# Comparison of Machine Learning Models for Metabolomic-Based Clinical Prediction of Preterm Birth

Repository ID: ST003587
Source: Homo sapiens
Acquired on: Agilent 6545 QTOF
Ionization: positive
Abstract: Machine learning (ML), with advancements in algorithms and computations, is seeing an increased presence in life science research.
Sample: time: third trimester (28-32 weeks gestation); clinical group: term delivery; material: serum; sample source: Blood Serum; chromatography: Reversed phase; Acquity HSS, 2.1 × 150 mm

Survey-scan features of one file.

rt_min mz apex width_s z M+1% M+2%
3.95 256.116 8.1e2 5 - - -
3.95 125.541 7.5e2 6 - - -
3.95 182.114 1.8e3 3 - - -
3.95 327.200 1.6e3 3 - - -
3.95 183.078 1.0e3 5 - - -
3.95 345.176 9.9e2 4 - - -
3.95 144.042 9.2e2 3 - - -
3.95 265.153 7.7e2 3 - - -
3.96 105.033 4.1e3 3 - - -
3.96 206.012 3.0e3 3 - - -
3.96 303.131 2.3e3 3 1 18 -
3.96 176.068 2.3e3 3 - - -
3.96 77.038 1.0e3 3 - - -
3.96 123.092 8.5e2 24 - - -
3.96 192.063 3.2e3 3 - - -
3.96 247.078 1.6e3 3 - - -
3.96 255.170 1.3e3 3 - - -
3.96 121.534 1.1e3 4 - - -
3.96 141.034 9.5e2 3 - - -
3.96 101.522 7.3e2 3 - - -
3.97 170.081 1.2e3 3 - - -
3.97 124.075 1.1e3 4 - - -
3.97 207.072 9.5e2 3 - - -
3.97 126.531 7.4e2 4 - - -
3.97 202.049 3.2e3 3 1 14 -
3.97 80.507 2.1e3 4 - - -
3.97 216.074 1.5e3 3 - - -
3.97 270.128 1.2e3 11 - - -
3.97 229.141 6.2e2 3 - - -
3.98 499.250 9.7e2 4 1 26 -
3.98 211.057 7.4e2 5 - - -
3.98 471.256 6.3e2 19 - - -
3.99 183.101 2.2e3 7 - - -
3.99 515.282 4.3e3 7 1 26 -
3.99 183.062 3.4e3 4 - - -
3.99 478.250 1.3e3 8 - - -
3.99 188.068 1.2e3 5 - - -
4.00 144.081 4.6e3 4 1 11 -
4.00 388.219 2.4e3 4 1 24 -
4.00 589.318 2.3e3 7 - - -
4.00 654.345 1.3e3 6 1 37 -
4.00 189.013 2.2e3 3 - - -
4.00 151.073 1.7e3 3 - - -
4.00 764.429 1.4e3 5 - - -
4.01 199.057 1.6e3 4 - - -
4.01 180.099 3.0e3 7 - - -
4.01 559.308 1.9e3 14 - - -
4.01 386.203 1.7e3 14 1 27 -
4.01 284.138 1.2e3 5 - - -
4.01 305.148 9.7e2 4 - - -
4.01 427.230 6.6e2 5 - - -
4.01 335.157 6.6e2 4 - - -
4.02 179.067 1.8e3 4 - - -
4.02 839.449 7.7e2 18 1 43 -
4.02 590.321 6.5e2 8 - - -
4.02 290.158 9.1e2 5 - - -
4.02 301.151 7.9e2 4 - - -
4.02 557.293 6.1e2 17 - - -
4.03 700.387 2.7e3 10 1 33 -
4.03 255.119 2.2e3 10 - - -
4.03 239.088 2.0e3 4 - - -
4.03 728.381 1.2e3 5 1 39 -
4.03 208.094 1.0e3 5 - - -
4.03 215.022 8.5e2 7 - - -
4.03 277.117 7.9e2 3 - - -
4.03 154.122 7.8e2 4 - - -
4.03 307.161 8.7e2 4 - - -
4.03 210.043 7.1e2 5 - - -
4.04 253.104 1.9e3 4 1 15 -
4.04 542.300 1.8e3 16 - - -
4.05 667.377 1.3e3 6 - - -
4.05 128.070 6.3e2 7 - - -
4.05 156.081 2.0e3 4 - - -
4.05 303.139 1.5e3 4 - - -
4.05 257.099 1.5e3 9 - - -
4.05 536.269 7.7e2 3 - - -
4.05 190.083 7.1e2 3 - - -
4.06 330.144 4.2e3 3 1 17 -
4.06 218.076 2.4e3 3 - - -
4.06 189.050 1.5e3 3 - - -
4.06 213.073 1.1e3 3 - - -
4.06 594.324 2.3e3 13 - - -
4.06 524.282 1.7e3 7 1 34 -
4.06 308.688 7.5e2 12 - - -
4.06 104.070 7.5e2 4 - - -
4.07 300.149 1.5e3 6 - - -
4.07 165.048 1.4e3 4 - - -
4.07 289.152 1.1e3 20 - - -
4.07 616.368 1.0e3 13 1 40 -
4.07 463.289 8.7e2 3 - - -
4.07 284.184 7.3e2 4 - - -
4.07 100.075 1.1e3 12 - - -
4.08 155.106 8.3e2 4 - - -
4.08 433.203 2.7e3 4 1 19 -
4.08 168.072 8.9e2 6 - - -
4.09 366.237 3.7e3 3 - - -
4.09 211.057 3.2e3 3 - - -
4.09 128.106 8.0e2 4 - - -
4.09 97.065 6.8e2 10 - - -
4.10 259.114 3.7e3 9 1 13 -
4.10 170.164 2.2e3 4 - - -
4.10 169.085 7.8e2 8 - - -
4.10 414.198 1.4e3 3 1 24 -
4.10 595.327 7.6e2 15 - - -
4.11 640.359 1.6e3 13 - - -
4.11 192.099 8.9e2 13 - - -
4.11 185.078 3.6e3 4 1 9 -
4.11 441.245 1.9e3 5 - - -
4.11 219.099 9.1e2 3 - - -
4.11 138.054 7.3e2 4 - - -
4.11 449.243 6.4e2 11 2 73 -
4.12 289.124 2.8e3 3 1 13 -
4.12 317.205 2.1e3 3 1 18 -
4.12 211.143 1.4e3 4 - - -
4.12 224.090 1.2e3 6 - - -
4.12 612.334 8.9e2 20 - - -
4.12 160.036 7.2e2 3 - - -
4.12 127.056 1.0e3 3 - - -
4.12 227.125 8.9e2 5 - - -
4.12 255.083 8.7e2 5 - - -
4.12 127.039 6.7e2 4 - - -
4.12 177.050 6.4e2 5 - - -
4.12 632.363 6.3e2 5 - - -
4.13 264.124 3.2e3 4 - - -
4.13 316.685 6.1e2 5 - - -
4.14 307.161 8.6e2 3 - - -
4.15 251.124 2.3e3 3 1 14 -
4.15 203.139 2.2e3 3 - - -
4.15 186.068 1.8e3 3 - - -
4.15 371.226 1.1e3 3 - - -
4.15 202.083 1.9e3 3 - - -
4.15 205.090 9.7e2 2 - - -
4.15 398.203 7.4e2 11 - - -
4.16 141.091 1.7e3 4 - - -
4.17 263.138 1.0e3 3 - - -
4.17 202.596 8.9e2 3 2 33 -
4.17 183.033 7.8e2 3 - - -
4.17 221.078 6.8e2 7 - - -
4.17 112.533 6.7e2 3 - - -
4.17 172.549 7.4e2 4 - - -
4.18 257.099 1.9e3 4 - - -
4.18 189.050 1.8e3 3 - - -
4.18 127.074 1.2e3 12 - - -
4.18 221.128 1.1e3 4 - - -
4.18 195.062 8.1e2 4 - - -
4.18 446.225 7.7e2 5 - - -
4.18 753.447 7.4e2 2 1 43 -
4.18 305.147 7.2e2 3 - - -
4.18 309.081 6.9e2 3 - - -
4.18 149.023 6.3e2 4 - - -
4.18 99.080 6.2e2 4 - - -
4.18 213.073 3.1e3 3 - - -
4.18 231.062 1.1e3 3 - - -
4.18 253.153 7.0e2 4 - - -
4.19 160.133 2.8e3 4 - - -
4.19 372.497 2.1e3 3 3 54 -
4.19 152.036 1.6e3 3 - - -
4.19 165.052 1.3e3 4 - - -
4.19 114.128 1.2e3 3 - - -
4.19 626.350 2.9e3 18 1 35 -
4.19 105.033 2.6e3 3 1 9 -
4.19 550.259 1.9e3 3 2 50 -
4.19 263.052 1.3e3 3 - - -
4.19 472.241 7.9e2 6 - - -
4.19 558.241 7.4e2 3 2 52 -
4.19 237.073 6.8e2 12 - - -
4.20 333.149 3.5e3 4 1 17 -
4.20 180.065 1.7e3 4 - - -
4.20 202.047 1.0e3 3 - - -
4.20 583.292 6.7e2 8 - - -
4.20 224.029 6.1e2 3 - - -
4.21 197.115 3.0e3 4 - - -
4.21 509.271 8.6e2 19 - - -
4.21 291.167 1.7e3 6 - - -
4.21 137.071 8.7e2 3 - - -
4.21 345.177 8.5e2 5 - - -
4.22 227.149 1.1e3 3 - - -
4.22 148.562 1.4e3 3 - - -
4.23 193.143 1.5e3 5 - - -
4.23 207.107 1.0e3 3 - - -
4.23 364.221 1.0e3 15 - - -
4.23 314.149 9.7e2 3 - - -
4.23 123.080 2.3e3 4 - - -
4.23 301.094 1.0e3 3 - - -
4.24 235.094 2.4e3 4 - - -
4.24 415.511 2.2e3 3 3 64 -
4.24 614.780 1.9e3 4 2 72 -
4.24 287.145 1.6e3 4 1 17 -
4.24 362.240 1.1e3 3 - - -
4.24 252.122 7.0e2 4 - - -
4.24 311.885 1.2e3 4 - - -
4.24 402.862 1.1e3 3 3 71 -
4.24 312.137 9.4e2 3 - - -
4.24 116.106 7.8e2 5 - - -
4.24 622.763 7.6e2 3 2 70 -
4.24 513.302 6.6e2 4 1 45 -
4.25 116.049 3.7e3 6 - - -
4.25 778.445 7.8e2 13 - - -
4.26 477.229 3.0e3 4 1 18 -
4.26 811.455 2.7e3 11 1 38 10
